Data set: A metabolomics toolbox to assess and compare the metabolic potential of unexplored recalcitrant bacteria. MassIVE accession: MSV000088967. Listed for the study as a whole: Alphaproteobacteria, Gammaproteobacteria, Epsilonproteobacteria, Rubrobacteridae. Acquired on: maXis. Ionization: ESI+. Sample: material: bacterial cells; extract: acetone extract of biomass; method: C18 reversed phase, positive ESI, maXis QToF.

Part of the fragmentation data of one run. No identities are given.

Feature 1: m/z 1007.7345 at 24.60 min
strong, over 10%: 1007.7369.

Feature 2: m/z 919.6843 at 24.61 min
strong, over 10%: 919.6841. weak, up to 10%: 129.9872,265.9633.

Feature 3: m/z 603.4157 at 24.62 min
strong, over 10%: 226.9522,265.9629,603.4158. weak, up to 10%: 85.9977,90.9768,129.9875.

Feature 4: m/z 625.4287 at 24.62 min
strong, over 10%: 625.4282. weak, up to 10%: 284.9945.

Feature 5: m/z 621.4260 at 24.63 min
strong, over 10%: 621.4265. weak, up to 10%: 619.4388.

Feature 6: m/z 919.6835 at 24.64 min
strong, over 10%: 919.6838. weak, up to 10%: 265.9639.

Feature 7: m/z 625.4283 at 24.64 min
strong, over 10%: 625.4289. weak, up to 10%: 284.9930,622.9310.

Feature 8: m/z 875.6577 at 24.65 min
strong, over 10%: 875.6581. weak, up to 10%: 90.9767,129.9882,226.9517,265.9624,362.9258,469.9237.

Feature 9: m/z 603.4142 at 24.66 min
strong, over 10%: 226.9515,265.9626,603.4149. weak, up to 10%: 85.9975,90.9771,129.9878.

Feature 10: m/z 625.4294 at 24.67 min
strong, over 10%: 625.4292. weak, up to 10%: 284.9933.

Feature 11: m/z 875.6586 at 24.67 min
strong, over 10%: 875.6580. weak, up to 10%: 90.9767,129.9878,226.9522,265.9619,401.9377,808.5892.

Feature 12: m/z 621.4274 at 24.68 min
strong, over 10%: 619.4386,621.4250.

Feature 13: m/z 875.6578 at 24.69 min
strong, over 10%: 875.6590. weak, up to 10%: 90.9767,226.9520,265.9629,362.9270,808.5901.

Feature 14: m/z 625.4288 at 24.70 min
strong, over 10%: 625.4288.

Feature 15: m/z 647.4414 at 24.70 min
strong, over 10%: 647.4421. weak, up to 10%: 265.9638,304.9745.

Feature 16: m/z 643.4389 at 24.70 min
strong, over 10%: 265.9634,643.4393. weak, up to 10%: 129.9875,304.9745,309.2809.

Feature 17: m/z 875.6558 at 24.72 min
strong, over 10%: 875.6586. weak, up to 10%: 90.9768,129.9872,226.9523,265.9623,401.9378,469.9225,808.5914.

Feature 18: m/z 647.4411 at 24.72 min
strong, over 10%: 647.4418. weak, up to 10%: 265.9631,304.9755,309.2794,644.9457.

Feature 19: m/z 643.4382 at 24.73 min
strong, over 10%: 265.9623,643.4388. weak, up to 10%: 129.9874,304.9740,309.2788.

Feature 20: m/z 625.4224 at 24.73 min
strong, over 10%: 625.4284. weak, up to 10%: 284.9929.

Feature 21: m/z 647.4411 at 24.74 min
strong, over 10%: 647.4413. weak, up to 10%: 90.9767,129.9879,265.9633,304.9740,307.2636,309.2792,644.9423.

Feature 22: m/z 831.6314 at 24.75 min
strong, over 10%: 831.6314. weak, up to 10%: 830.6086,831.1103.

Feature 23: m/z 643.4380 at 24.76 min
strong, over 10%: 265.9626,643.4390. weak, up to 10%: 129.9875,304.9739,307.2633,309.2781.

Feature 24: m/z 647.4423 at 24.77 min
strong, over 10%: 647.4421. weak, up to 10%: 129.9876,226.9508,265.9628,304.9745,307.2648,309.2792,644.9460.

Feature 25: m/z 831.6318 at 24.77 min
strong, over 10%: 831.6323. weak, up to 10%: 830.6107,831.1139.

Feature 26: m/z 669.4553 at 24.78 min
strong, over 10%: 669.4545. weak, up to 10%: 634.4330.

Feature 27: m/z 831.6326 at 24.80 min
strong, over 10%: 831.6323. weak, up to 10%: 830.6130,831.1083.

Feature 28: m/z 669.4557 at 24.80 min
strong, over 10%: 669.4545. weak, up to 10%: 309.2786.

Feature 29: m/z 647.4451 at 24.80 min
strong, over 10%: 647.4417. weak, up to 10%: 129.9876,265.9625.

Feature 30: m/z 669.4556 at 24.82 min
strong, over 10%: 669.4547. weak, up to 10%: 307.2639,309.2783,666.9561.

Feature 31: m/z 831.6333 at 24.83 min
strong, over 10%: 831.6315. weak, up to 10%: 830.6070,831.1087.

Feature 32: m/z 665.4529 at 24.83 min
strong, over 10%: 309.2787,665.4520. weak, up to 10%: 307.2643,663.4647.

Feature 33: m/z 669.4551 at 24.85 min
strong, over 10%: 669.4560. weak, up to 10%: 307.2632,309.2790,666.9553.

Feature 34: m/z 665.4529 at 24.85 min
strong, over 10%: 309.2797,665.4535. weak, up to 10%: 307.2647,310.2846,663.4661.

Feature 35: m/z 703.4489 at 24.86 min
strong, over 10%: 90.9767,226.9511,669.4546,669.9573,670.4592. weak, up to 10%: 158.9643,362.9278,670.9600.

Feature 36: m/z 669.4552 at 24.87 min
strong, over 10%: 669.4556. weak, up to 10%: 307.2640,309.2798.

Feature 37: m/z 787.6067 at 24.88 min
strong, over 10%: 787.6063. weak, up to 10%: 669.4532,669.9589.

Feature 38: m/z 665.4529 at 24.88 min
strong, over 10%: 307.2634,309.2794,665.4521. weak, up to 10%: 310.2833,663.4636.

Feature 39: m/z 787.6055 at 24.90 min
strong, over 10%: 787.6052. weak, up to 10%: 669.4555.

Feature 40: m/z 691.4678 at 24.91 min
strong, over 10%: 691.4681. weak, up to 10%: 656.4459,656.9490.

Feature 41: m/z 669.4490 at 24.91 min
strong, over 10%: 669.4563. weak, up to 10%: 307.2644,309.2804.

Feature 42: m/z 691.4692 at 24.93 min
strong, over 10%: 691.4689. weak, up to 10%: 307.2639,309.2801.

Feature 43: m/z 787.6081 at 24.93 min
strong, over 10%: 787.6071.

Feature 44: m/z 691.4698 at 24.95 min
strong, over 10%: 691.4702. weak, up to 10%: 284.9952,307.2648,309.2799.

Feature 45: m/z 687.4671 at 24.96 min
strong, over 10%: 307.2644,309.2797,687.4660. weak, up to 10%: 310.2827.

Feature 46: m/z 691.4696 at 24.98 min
strong, over 10%: 691.4695. weak, up to 10%: 307.2650,309.2795,310.2826,688.9695.

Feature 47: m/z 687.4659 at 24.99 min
strong, over 10%: 307.2638,309.2798,687.4662. weak, up to 10%: 310.2840.

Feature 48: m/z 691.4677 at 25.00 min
strong, over 10%: 691.4695. weak, up to 10%: 307.2636,308.2679,309.2791,310.2859,688.9719.

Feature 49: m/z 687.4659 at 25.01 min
strong, over 10%: 307.2643,309.2796,687.4669.

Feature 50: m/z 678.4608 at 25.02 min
strong, over 10%: 678.4609. weak, up to 10%: 676.4664.

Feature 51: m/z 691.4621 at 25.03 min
strong, over 10%: 691.4679. weak, up to 10%: 265.9633,307.2633,309.2787.

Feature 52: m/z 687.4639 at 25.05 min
strong, over 10%: 309.2798,687.4650. weak, up to 10%: 226.9505,307.2642.

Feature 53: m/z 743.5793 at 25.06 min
strong, over 10%: 265.9633,743.5811. weak, up to 10%: 90.9771,129.9883,226.9519,691.4696,713.4818.

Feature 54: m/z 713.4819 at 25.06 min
strong, over 10%: 265.9629,713.4826. weak, up to 10%: 90.9769,129.9881,226.9508,304.9744,309.2802.

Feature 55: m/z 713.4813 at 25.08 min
strong, over 10%: 713.4812. weak, up to 10%: 85.9977,90.9767,129.9879,226.9522,265.9631,304.9744,307.2635,309.2787.

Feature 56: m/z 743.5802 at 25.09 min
strong, over 10%: 265.9628,743.5788. weak, up to 10%: 90.9767,226.9519,401.9371,713.4784,713.9825.

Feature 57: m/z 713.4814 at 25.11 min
strong, over 10%: 713.4810. weak, up to 10%: 85.9976,90.9764,95.0860,129.9878,226.9523,265.9633,304.9740,307.2634,309.2783.

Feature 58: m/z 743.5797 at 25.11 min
strong, over 10%: 226.9519,265.9620,713.4820,743.5800. weak, up to 10%: 90.9769,129.9870,401.9373,713.9823.

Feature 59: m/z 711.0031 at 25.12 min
strong, over 10%: 90.9771,129.9876,265.9628,304.9729,307.2630,308.2682,309.2792,310.2816,709.4778.

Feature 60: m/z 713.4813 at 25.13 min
strong, over 10%: 713.4807. weak, up to 10%: 129.9877,226.9509,265.9634,304.9733,307.2644,309.2794.

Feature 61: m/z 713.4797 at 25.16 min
strong, over 10%: 713.4803. weak, up to 10%: 85.9978,90.9766,129.9878,226.9514,265.9627,304.9734,307.2628,309.2791,310.2834,710.9857.

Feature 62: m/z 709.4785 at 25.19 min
strong, over 10%: 265.9637,307.2632,309.2781,709.4786. weak, up to 10%: 90.9766,129.9878,226.9515,304.9735.

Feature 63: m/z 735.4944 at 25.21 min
strong, over 10%: 735.4937.
